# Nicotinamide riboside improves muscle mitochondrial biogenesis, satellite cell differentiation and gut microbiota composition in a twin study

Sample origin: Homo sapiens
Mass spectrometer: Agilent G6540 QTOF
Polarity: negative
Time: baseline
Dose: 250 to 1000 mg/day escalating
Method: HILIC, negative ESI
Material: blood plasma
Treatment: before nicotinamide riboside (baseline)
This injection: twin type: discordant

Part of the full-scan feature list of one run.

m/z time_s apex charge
607.005 730 9.4e2 -
461.002 730 9.0e2 -
907.016 730 8.2e2 -
957.008 730 7.8e2 -
687.002 731 1.0e3 -
290.999 731 9.5e2 -
827.009 731 9.2e2 -
212.995 731 8.6e2 -
878.990 731 8.0e2 -
973.007 731 7.9e2 -
250.993 731 1.2e3 -
546.999 731 1.1e3 -
566.993 731 1.0e3 -
955.011 731 9.0e2 -
312.991 731 8.8e2 -
262.994 731 8.7e2 -
940.999 731 8.3e2 -
630.994 732 1.1e3 -
703.005 732 1.1e3 -
412.995 732 1.1e3 -
598.998 732 1.1e3 -
464.996 732 1.0e3 -
901.006 732 1.0e3 -
855.002 732 9.7e2 -
639.005 732 7.8e2 -
274.995 733 1.1e3 -
492.994 733 1.1e3 -
691.002 733 1.0e3 -
753.009 733 9.3e2 -
396.997 733 1.1e3 -
332.999 733 1.1e3 -
759.010 733 1.1e3 -
262.995 733 1.1e3 -
394.990 733 1.0e3 -
867.009 733 8.8e2 -
342.995 734 1.1e3 -
813.005 734 1.0e3 -
819.010 734 9.5e2 -
827.004 734 7.8e2 -
805.005 734 7.7e2 -
354.989 735 1.0e3 -
574.999 735 1.0e3 -
688.998 735 9.5e2 -
881.010 735 8.3e2 -
437.000 735 1.2e3 -
696.999 735 1.1e3 -
508.996 735 1.0e3 -
398.993 735 1.0e3 -
707.005 735 9.8e2 -
779.012 735 9.7e2 -
762.999 735 9.5e2 -
861.006 735 9.4e2 -
895.008 735 8.3e2 -
328.995 736 1.1e3 -
292.993 736 1.1e3 -
236.980 736 1.0e3 -
352.995 736 1.0e3 -
537.004 736 9.7e2 -
364.995 736 9.2e2 -
471.000 736 9.1e2 -
889.007 736 8.3e2 -
340.995 736 1.1e3 -
578.996 736 1.0e3 -
302.991 736 9.9e2 -
286.983 736 7.9e2 -
789.004 737 9.2e2 -
841.001 737 8.1e2 -
476.994 738 1.2e3 -
511.001 738 1.1e3 -
392.997 738 1.0e3 -
494.998 738 1.0e3 -
731.002 738 9.9e2 -
332.994 738 9.8e2 -
330.994 738 9.7e2 -
460.997 738 8.9e2 -
815.008 738 8.1e2 -
368.992 738 1.2e3 -
400.992 738 1.1e3 -
558.993 738 9.5e2 -
378.995 739 1.2e3 -
730.995 739 8.4e2 -
907.003 739 8.1e2 -
526.997 739 1.1e3 -
478.993 739 1.1e3 -
306.995 739 9.4e2 -
716.992 739 8.4e2 -
272.999 739 7.7e2 -
676.998 740 1.1e3 -
222.999 740 9.4e2 -
465.001 741 1.1e3 -
744.999 741 9.8e2 -
606.994 741 9.6e2 -
1031.007 741 8.0e2 -
516.993 742 1.2e3 -
286.988 742 9.0e2 -
304.995 742 8.3e2 -
584.992 742 1.2e3 -
442.997 742 1.0e3 -
497.003 742 9.9e2 -
316.992 742 9.3e2 -
785.007 742 9.0e2 -
923.008 742 8.4e2 -
434.998 743 1.2e3 -
370.992 743 9.4e2 -
899.003 743 8.8e2 -
800.997 743 7.9e2 -
717.001 744 9.2e2 -
624.999 744 8.8e2 -
860.999 744 8.1e2 -
442.990 745 1.0e3 -
252.989 745 8.8e2 -
372.998 746 1.1e3 -
258.996 746 9.6e2 -
360.989 746 9.8e2 -
660.997 746 9.4e2 -
424.998 746 8.6e2 -
570.994 747 7.9e2 -
861.017 747 8.2e2 -
